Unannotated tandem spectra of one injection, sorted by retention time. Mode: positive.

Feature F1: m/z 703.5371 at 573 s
135.1203 Th / 11, 377.2645 Th / 16, 549.4060 Th / 8, 585.4478 Th / 7, 633.4982 Th / 19, 639.4839 Th / 7, 645.3679 Th / 10, 700.5240 Th / 10, 701.5176 Th / 30, 703.5369 Th / 100

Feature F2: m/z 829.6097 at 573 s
226.9493 Th / 9, 335.2211 Th / 8, 517.3252 Th / 7, 531.3573 Th / 10, 826.5385 Th / 7, 826.5949 Th / 21, 826.6389 Th / 12, 827.4963 Th / 16, 827.5826 Th / 65, 829.6111 Th / 100

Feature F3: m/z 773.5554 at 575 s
281.1301 Th / 11, 465.3126 Th / 10, 519.3239 Th / 8, 533.3589 Th / 9, 545.3475 Th / 12, 547.3599 Th / 9, 770.5007 Th / 8, 770.5577 Th / 12, 771.5473 Th / 58, 773.5640 Th / 100

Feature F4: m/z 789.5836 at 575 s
226.9513 Th / 9, 267.1176 Th / 10, 491.3256 Th / 11, 587.4616 Th / 20, 687.5058 Th / 18, 785.5440 Th / 23, 786.5620 Th / 22, 787.4841 Th / 18, 787.5693 Th / 65, 789.5801 Th / 100

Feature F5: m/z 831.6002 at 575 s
184.0701 Th / 12, 226.9505 Th / 15, 235.1284 Th / 11, 253.1376 Th / 11, 293.1683 Th / 11, 827.5790 Th / 14, 827.6212 Th / 15, 828.6026 Th / 26, 829.6068 Th / 80, 831.5926 Th / 100

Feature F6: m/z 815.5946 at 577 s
158.9626 Th / 11, 184.0721 Th / 22, 319.2231 Th / 9, 561.3562 Th / 10, 713.5168 Th / 16, 714.5301 Th / 8, 812.5880 Th / 13, 813.5902 Th / 74, 813.6486 Th / 68, 815.5981 Th / 100

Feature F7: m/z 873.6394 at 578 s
158.9638 Th / 8, 226.9535 Th / 10, 323.2170 Th / 7, 381.2607 Th / 8, 617.4717 Th / 7, 869.6435 Th / 14, 870.6572 Th / 24, 871.6199 Th / 70, 871.6727 Th / 82, 873.6456 Th / 100

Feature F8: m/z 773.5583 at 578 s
225.0688 Th / 9, 227.0874 Th / 10, 253.0564 Th / 7, 253.1001 Th / 12, 409.2849 Th / 8, 543.3248 Th / 7, 545.3432 Th / 8, 770.5621 Th / 14, 771.5663 Th / 67, 773.5641 Th / 100

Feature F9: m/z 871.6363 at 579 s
158.9633 Th / 15, 226.9480 Th / 18, 353.2259 Th / 12, 615.4186 Th / 13, 617.4524 Th / 21, 867.6395 Th / 25, 867.7029 Th / 13, 868.6245 Th / 34, 868.7148 Th / 36, 869.6453 Th / 100

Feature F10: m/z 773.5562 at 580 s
225.0762 Th / 17, 281.1328 Th / 9, 519.3119 Th / 9, 547.3505 Th / 14, 615.5001 Th / 9, 639.4910 Th / 17, 769.5691 Th / 10, 770.5573 Th / 15, 771.5526 Th / 63, 773.5587 Th / 100

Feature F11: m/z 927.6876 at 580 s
158.9658 Th / 15, 226.9523 Th / 18, 365.2295 Th / 10, 725.4890 Th / 13, 856.6357 Th / 10, 923.6665 Th / 21, 924.6676 Th / 19, 924.7046 Th / 19, 925.6824 Th / 93, 927.6971 Th / 100

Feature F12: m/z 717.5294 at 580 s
123.1099 Th / 11, 197.0819 Th / 14, 377.2520 Th / 10, 461.2861 Th / 13, 489.3140 Th / 22, 491.3307 Th / 12, 714.5348 Th / 18, 714.5908 Th / 11, 715.5158 Th / 100, 717.5288 Th / 81

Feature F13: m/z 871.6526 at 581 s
226.9519 Th / 15, 335.2181 Th / 7, 645.4467 Th / 7, 867.5970 Th / 7, 867.6659 Th / 18, 868.6478 Th / 17, 868.7233 Th / 14, 869.5643 Th / 24, 869.6303 Th / 57, 871.6552 Th / 100

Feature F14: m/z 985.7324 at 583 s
226.9480 Th / 7, 731.4808 Th / 7, 868.6397 Th / 7, 915.7026 Th / 8, 981.6260 Th / 8, 981.7241 Th / 17, 982.6784 Th / 16, 982.7390 Th / 18, 983.7197 Th / 49, 985.7366 Th / 100

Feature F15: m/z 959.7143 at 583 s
226.9505 Th / 17, 955.7231 Th / 35, 956.5793 Th / 7, 956.6782 Th / 36, 956.7371 Th / 34, 957.5106 Th / 11, 957.5727 Th / 26, 957.6813 Th / 89, 957.7415 Th / 89, 959.7231 Th / 100

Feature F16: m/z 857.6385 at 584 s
226.9406 Th / 10, 317.2101 Th / 9, 349.2245 Th / 13, 367.2479 Th / 16, 559.3557 Th / 8, 575.3443 Th / 8, 853.6124 Th / 9, 854.6464 Th / 22, 855.6360 Th / 51, 857.6456 Th / 100

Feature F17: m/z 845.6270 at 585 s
226.9491 Th / 9, 615.4185 Th / 10, 739.5314 Th / 10, 841.6060 Th / 30, 841.6697 Th / 25, 842.5389 Th / 16, 842.6332 Th / 30, 842.6826 Th / 28, 843.6194 Th / 85, 845.6144 Th / 100

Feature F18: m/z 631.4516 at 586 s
264.2367 Th / 3, 265.1848 Th / 5, 273.1851 Th / 3, 335.2606 Th / 3, 349.2327 Th / 3, 363.2463 Th / 4, 563.4619 Th / 100, 564.3640 Th / 4, 564.4673 Th / 37, 565.4591 Th / 6

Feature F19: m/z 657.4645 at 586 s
347.2532 Th / 5, 527.9941 Th / 2, 587.4301 Th / 4, 587.4559 Th / 5, 589.4772 Th / 100, 590.4816 Th / 44, 591.4974 Th / 5, 655.4626 Th / 2, 655.5613 Th / 2

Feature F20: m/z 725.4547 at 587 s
211.0896 Th / 4, 589.3480 Th / 4, 589.4750 Th / 77, 590.4072 Th / 4, 590.4819 Th / 30, 591.4646 Th / 8, 685.4322 Th / 100, 686.3495 Th / 8, 686.4291 Th / 60, 687.4387 Th / 13

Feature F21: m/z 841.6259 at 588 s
291.1867 Th / 10, 293.2027 Th / 13, 319.2243 Th / 11, 557.3967 Th / 10, 585.4543 Th / 9, 611.4647 Th / 10, 838.5957 Th / 8, 839.6097 Th / 52, 839.6718 Th / 100, 841.6160 Th / 84

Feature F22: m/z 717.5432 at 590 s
197.0799 Th / 14, 211.0957 Th / 12, 225.1048 Th / 12, 377.2602 Th / 22, 461.2970 Th / 16, 589.4810 Th / 27, 590.4988 Th / 14, 713.5336 Th / 13, 714.5327 Th / 36, 715.5146 Th / 100

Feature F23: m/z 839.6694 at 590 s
291.1912 Th / 21, 319.2214 Th / 23, 349.2297 Th / 8, 557.4156 Th / 8, 583.4308 Th / 8, 585.3927 Th / 9, 585.4387 Th / 10, 613.4846 Th / 11, 837.6025 Th / 15, 839.6652 Th / 100

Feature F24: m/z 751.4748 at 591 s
615.4916 Th / 100, 616.4948 Th / 61, 617.4304 Th / 7, 617.5057 Th / 10, 685.4520 Th / 13, 686.4434 Th / 11, 747.5016 Th / 7, 748.5397 Th / 18, 749.5157 Th / 14, 749.5684 Th / 23

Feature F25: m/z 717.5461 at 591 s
225.1110 Th / 23, 377.2599 Th / 18, 433.2823 Th / 17, 491.3390 Th / 15, 589.4800 Th / 13, 590.4832 Th / 10, 713.5281 Th / 10, 714.5363 Th / 13, 715.5348 Th / 36, 717.5359 Th / 100

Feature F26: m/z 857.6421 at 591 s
198.1311 Th / 11, 226.9493 Th / 19, 630.4305 Th / 11, 631.4650 Th / 17, 853.6194 Th / 19, 854.6783 Th / 11, 854.7141 Th / 14, 855.5560 Th / 12, 855.6299 Th / 54, 857.6439 Th / 100

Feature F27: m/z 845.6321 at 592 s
351.2126 Th / 13, 589.3777 Th / 21, 591.3977 Th / 12, 643.4963 Th / 16, 841.6025 Th / 41, 841.6553 Th / 35, 841.7054 Th / 33, 842.6261 Th / 40, 842.6871 Th / 42, 843.6187 Th / 100

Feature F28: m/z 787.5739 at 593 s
124.0908 Th / 11, 239.0872 Th / 18, 269.1375 Th / 19, 531.3309 Th / 10, 561.3825 Th / 11, 783.5723 Th / 18, 784.5655 Th / 15, 785.5080 Th / 25, 785.5909 Th / 63, 787.5793 Th / 100

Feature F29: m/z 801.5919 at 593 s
281.1349 Th / 17, 519.3670 Th / 10, 545.3638 Th / 12, 573.3812 Th / 12, 574.3800 Th / 12, 797.5933 Th / 13, 798.6144 Th / 11, 799.5082 Th / 23, 799.5967 Th / 54, 801.5997 Th / 100

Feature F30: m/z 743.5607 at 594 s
225.1067 Th / 11, 249.1114 Th / 10, 377.2644 Th / 16, 515.3342 Th / 8, 589.4518 Th / 11, 615.5126 Th / 10, 616.4809 Th / 10, 741.4438 Th / 9, 741.5261 Th / 24, 743.5500 Th / 100

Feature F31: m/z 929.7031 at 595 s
158.9605 Th / 14, 226.9494 Th / 29, 673.5170 Th / 7, 675.4773 Th / 10, 925.6465 Th / 14, 925.7578 Th / 9, 926.7034 Th / 32, 927.5322 Th / 9, 927.6828 Th / 72, 929.7104 Th / 100

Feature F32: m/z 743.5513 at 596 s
211.0920 Th / 12, 225.1081 Th / 28, 377.2649 Th / 18, 489.3121 Th / 14, 517.3509 Th / 26, 615.4839 Th / 16, 616.4893 Th / 14, 740.5502 Th / 12, 741.5188 Th / 23, 743.5425 Th / 100

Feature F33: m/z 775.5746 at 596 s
281.1305 Th / 11, 547.3590 Th / 13, 549.3855 Th / 12, 641.5156 Th / 25, 771.5561 Th / 16, 772.5699 Th / 15, 772.6141 Th / 11, 773.4849 Th / 18, 773.5597 Th / 48, 775.5743 Th / 100

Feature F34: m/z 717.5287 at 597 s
197.0735 Th / 19, 209.0775 Th / 16, 211.0972 Th / 11, 225.1080 Th / 17, 463.2971 Th / 20, 489.3152 Th / 11, 589.4825 Th / 11, 714.5242 Th / 12, 715.5390 Th / 15, 717.5351 Th / 100

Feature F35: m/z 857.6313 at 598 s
158.9655 Th / 15, 218.9163 Th / 11, 226.9512 Th / 9, 339.2080 Th / 11, 349.2403 Th / 11, 853.6420 Th / 20, 854.6178 Th / 12, 854.6594 Th / 10, 855.6356 Th / 79, 857.6396 Th / 100

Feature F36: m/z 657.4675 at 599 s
291.1795 Th / 13, 375.2097 Th / 7, 377.2616 Th / 8, 589.3736 Th / 12, 589.4786 Th / 100, 590.4270 Th / 15, 590.4814 Th / 39, 591.4723 Th / 7, 654.4578 Th / 8, 655.5372 Th / 13

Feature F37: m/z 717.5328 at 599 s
197.0765 Th / 43, 463.2882 Th / 18, 489.3100 Th / 11, 491.3330 Th / 17, 578.4797 Th / 10, 714.5440 Th / 10, 715.4510 Th / 10, 715.5264 Th / 27, 715.5864 Th / 12, 717.5330 Th / 100

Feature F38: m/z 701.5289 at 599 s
181.0830 Th / 19, 183.0637 Th / 12, 285.2326 Th / 9, 447.3073 Th / 10, 475.3324 Th / 10, 521.4307 Th / 13, 557.3857 Th / 10, 564.4503 Th / 9, 699.5268 Th / 23, 701.5319 Th / 100

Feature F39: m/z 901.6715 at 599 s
226.9488 Th / 9, 349.2401 Th / 7, 645.4815 Th / 10, 646.4726 Th / 7, 814.5758 Th / 7, 897.6693 Th / 22, 898.5590 Th / 11, 898.6735 Th / 33, 899.5178 Th / 16, 899.6828 Th / 100

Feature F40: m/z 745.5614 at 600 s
95.0816 Th / 9, 197.0792 Th / 21, 225.1013 Th / 12, 463.2974 Th / 10, 489.3217 Th / 15, 491.3361 Th / 15, 517.3588 Th / 16, 743.4642 Th / 11, 743.5502 Th / 69, 745.5573 Th / 100

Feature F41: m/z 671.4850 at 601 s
125.0977 Th / 7, 191.1721 Th / 7, 391.2790 Th / 8, 603.3782 Th / 8, 603.4875 Th / 100, 604.4559 Th / 16, 604.5059 Th / 67, 605.4971 Th / 20, 668.5169 Th / 9, 669.5503 Th / 9

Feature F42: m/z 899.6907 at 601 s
158.9620 Th / 8, 226.9510 Th / 9, 353.2312 Th / 11, 615.4538 Th / 6, 643.4212 Th / 7, 895.6829 Th / 12, 896.6732 Th / 19, 897.5966 Th / 24, 897.6631 Th / 63, 899.6908 Th / 100

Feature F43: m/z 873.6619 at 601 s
158.9605 Th / 18, 226.9513 Th / 37, 353.2274 Th / 24, 645.4761 Th / 9, 869.5940 Th / 13, 869.6526 Th / 14, 870.6593 Th / 31, 871.4892 Th / 10, 871.6657 Th / 100, 873.6652 Th / 93

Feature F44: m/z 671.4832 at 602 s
107.0820 Th / 5, 361.2647 Th / 5, 363.2386 Th / 4, 603.3050 Th / 5, 603.4983 Th / 100, 604.4927 Th / 39, 605.4735 Th / 8, 615.4985 Th / 5, 669.4451 Th / 5, 669.5369 Th / 9

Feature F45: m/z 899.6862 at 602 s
226.9486 Th / 22, 335.2154 Th / 9, 643.4723 Th / 12, 895.6333 Th / 12, 895.6873 Th / 10, 896.6050 Th / 11, 896.6637 Th / 16, 897.6429 Th / 52, 897.6865 Th / 66, 899.6934 Th / 100

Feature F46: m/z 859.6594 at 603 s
226.9525 Th / 27, 631.4304 Th / 9, 631.4738 Th / 8, 855.6298 Th / 16, 855.6772 Th / 20, 856.6462 Th / 21, 856.7166 Th / 16, 857.4675 Th / 8, 857.6437 Th / 43, 859.6492 Th / 100

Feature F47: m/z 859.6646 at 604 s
226.9418 Th / 11, 367.2393 Th / 16, 631.4295 Th / 10, 855.5934 Th / 9, 855.6535 Th / 14, 856.6724 Th / 31, 857.4616 Th / 9, 857.5861 Th / 39, 857.6382 Th / 54, 859.6522 Th / 100

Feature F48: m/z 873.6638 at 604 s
158.9621 Th / 14, 226.9525 Th / 48, 353.2303 Th / 29, 367.2565 Th / 10, 619.4547 Th / 14, 647.4865 Th / 10, 869.6341 Th / 21, 870.6597 Th / 30, 871.6691 Th / 92, 873.6595 Th / 100

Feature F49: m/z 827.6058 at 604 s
281.0915 Th / 9, 283.1459 Th / 11, 573.3682 Th / 14, 573.4363 Th / 7, 585.4370 Th / 8, 599.3993 Th / 8, 824.5939 Th / 11, 824.6617 Th / 10, 825.6177 Th / 45, 827.6064 Th / 100

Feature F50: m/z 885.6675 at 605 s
158.9643 Th / 15, 226.9488 Th / 16, 335.2149 Th / 13, 349.2194 Th / 8, 661.4827 Th / 9, 881.6311 Th / 13, 881.6938 Th / 11, 882.6542 Th / 16, 883.6755 Th / 43, 885.6733 Th / 100

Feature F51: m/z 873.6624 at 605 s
158.9620 Th / 16, 226.9490 Th / 32, 353.2236 Th / 19, 617.4044 Th / 11, 643.4769 Th / 7, 869.6548 Th / 24, 870.6439 Th / 22, 871.4640 Th / 11, 871.6478 Th / 98, 873.6711 Th / 100

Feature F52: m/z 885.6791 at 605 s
226.9488 Th / 22, 335.2043 Th / 7, 631.4693 Th / 7, 753.5384 Th / 6, 881.6556 Th / 14, 882.6339 Th / 12, 882.6813 Th / 12, 883.5368 Th / 7, 883.6710 Th / 39, 885.6845 Th / 100

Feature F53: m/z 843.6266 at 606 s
291.1806 Th / 13, 319.2230 Th / 12, 741.5688 Th / 24, 742.5767 Th / 12, 839.6710 Th / 41, 840.5833 Th / 17, 840.6772 Th / 59, 841.4896 Th / 15, 841.6806 Th / 92, 843.6392 Th / 100

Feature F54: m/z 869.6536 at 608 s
324.2119 Th / 14, 353.2271 Th / 14, 767.5875 Th / 21, 865.5951 Th / 18, 865.6643 Th / 30, 866.6119 Th / 21, 866.6714 Th / 41, 867.5507 Th / 23, 867.6985 Th / 78, 869.6492 Th / 100

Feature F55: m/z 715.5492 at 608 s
195.0998 Th / 22, 439.3427 Th / 7, 461.3274 Th / 19, 462.3260 Th / 10, 487.3387 Th / 13, 489.3600 Th / 7, 577.4827 Th / 9, 713.5422 Th / 9, 713.5701 Th / 11, 715.5451 Th / 100

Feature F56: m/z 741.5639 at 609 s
195.0983 Th / 11, 487.3316 Th / 10, 547.4699 Th / 9, 569.4540 Th / 8, 603.4332 Th / 8, 603.4951 Th / 24, 604.4432 Th / 7, 604.4874 Th / 10, 739.5593 Th / 11, 741.5699 Th / 100

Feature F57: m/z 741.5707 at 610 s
176.0639 Th / 9, 195.1013 Th / 16, 221.0788 Th / 9, 461.3153 Th / 12, 487.3260 Th / 12, 489.3129 Th / 9, 569.4542 Th / 15, 603.4992 Th / 37, 604.5074 Th / 12, 741.5684 Th / 100

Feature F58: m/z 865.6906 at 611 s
226.9516 Th / 36, 291.1933 Th / 16, 317.2075 Th / 22, 583.4321 Th / 14, 611.4744 Th / 14, 861.6593 Th / 16, 862.6566 Th / 13, 863.6103 Th / 20, 863.6751 Th / 21, 865.6877 Th / 100

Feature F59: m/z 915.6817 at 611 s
226.9476 Th / 19, 335.2206 Th / 17, 367.2112 Th / 11, 911.6225 Th / 11, 911.6690 Th / 28, 911.7216 Th / 42, 912.5627 Th / 12, 912.6922 Th / 61, 913.5039 Th / 13, 913.6820 Th / 100

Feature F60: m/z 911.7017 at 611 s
226.9569 Th / 10, 333.2104 Th / 10, 335.2167 Th / 9, 840.6971 Th / 10, 841.6127 Th / 9, 841.6700 Th / 12, 907.6559 Th / 16, 908.6669 Th / 14, 909.7024 Th / 61, 911.6993 Th / 100

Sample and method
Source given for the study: animalia
Acquired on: maXis
Preparation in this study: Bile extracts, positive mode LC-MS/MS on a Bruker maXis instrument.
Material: bile
Method: positive mode LC-MS/MS, maXis
Title: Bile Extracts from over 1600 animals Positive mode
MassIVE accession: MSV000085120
